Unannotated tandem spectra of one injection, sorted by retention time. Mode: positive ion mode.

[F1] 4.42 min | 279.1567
VS, 50-100%: 279.1566
M, 5-20%: 80.9479
W, 0-5%: 91.9103; 204.0429; 164.1601; 136.8400

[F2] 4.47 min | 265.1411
VS, 50-100%: 265.1409
W, 0-5%: 85.0611

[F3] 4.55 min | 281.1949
VS, 50-100%: 281.1948
S, 20-50%: 221.1627
M, 5-20%: 83.0217; 82.9451
W, 0-5%: 91.9137; 80.0508; 51.0530

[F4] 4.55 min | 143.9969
VS, 50-100%: 84.9598; 122.0193
S, 20-50%: 79.0181; 120.0237; 88.0232; 121.9661; 102.9702
M, 5-20%: 120.9808; 97.0075; 56.9652; 60.9581
W, 0-5%: 62.9294; 70.0128; 120.9649; 97.0285; 134.0121; 104.0087; 117.0697; 87.0069; 91.9116

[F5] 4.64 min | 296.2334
VS, 50-100%: 114.0662; 232.9281; 250.9387
S, 20-50%: 204.9331; 296.2329
M, 5-20%: 84.9597; 273.1366; 176.9382; 255.1251; 186.9229; 222.9436; 214.9174; 191.9996
W, 0-5%: 54.0300

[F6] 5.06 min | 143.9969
VS, 50-100%: 84.9598; 121.9661; 122.0192; 79.0181
S, 20-50%: 88.0232; 120.0237; 102.9702
M, 5-20%: 97.0078; 62.9294; 60.9581; 120.9807; 56.9653; 70.0127; 120.9653
W, 0-5%: 103.9557; 91.0266; 99.0336; 116.1353; 116.0010; 116.0093; 97.9913; 78.9633; 61.9123

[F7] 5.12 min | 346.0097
VS, 50-100%: 112.0996
S, 20-50%: 302.0182; 70.0655
M, 5-20%: 90.9475; 229.9972; 243.0041; 174.0088; 108.9586; 114.9352; 313.9507; 125.1586
W, 0-5%: 63.9888; 72.9376; 51.9161

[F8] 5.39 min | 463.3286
VS, 50-100%: 91.9105; 292.9596; 118.9536; 102.9679

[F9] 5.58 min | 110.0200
VS, 50-100%: 87.0041
M, 5-20%: 96.0093; 67.0546; 77.9991
W, 0-5%: 72.9373; 86.0064; 90.9476; 97.0095; 81.0700; 55.0547; 69.0450; 88.0043

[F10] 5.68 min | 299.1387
VS, 50-100%: 299.1395
M, 5-20%: 271.1424; 207.0521; 90.1277; 112.0994; 240.1234; 145.8499; 104.8575; 66.0209
W, 0-5%: 50.9887; 50.0428

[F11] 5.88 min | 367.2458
VS, 50-100%: 367.2458
M, 5-20%: 264.9872; 280.2499; 269.1265; 139.1447
W, 0-5%: 155.0604

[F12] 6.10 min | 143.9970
VS, 50-100%: 79.0181; 88.0232
S, 20-50%: 121.9662; 84.9599
M, 5-20%: 122.0194; 56.9653; 62.9295; 70.0129; 102.9705; 120.9649; 120.0234
W, 0-5%: 103.9556; 60.9581; 120.9808; 97.0078; 97.0286; 91.9129

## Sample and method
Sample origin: Homo sapiens
Mass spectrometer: Q Exactive
Sampling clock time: 5:20
Time: Visit1
Material: blood plasma
Extract: methanol-water (4:1)
Clinical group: sleep deprivation
Method: C18 positive mode Q Exactive
Dataset: ONR Primary - Human-Plasma
Keywords: GNPS, metabolomics, sleep, humans
Repository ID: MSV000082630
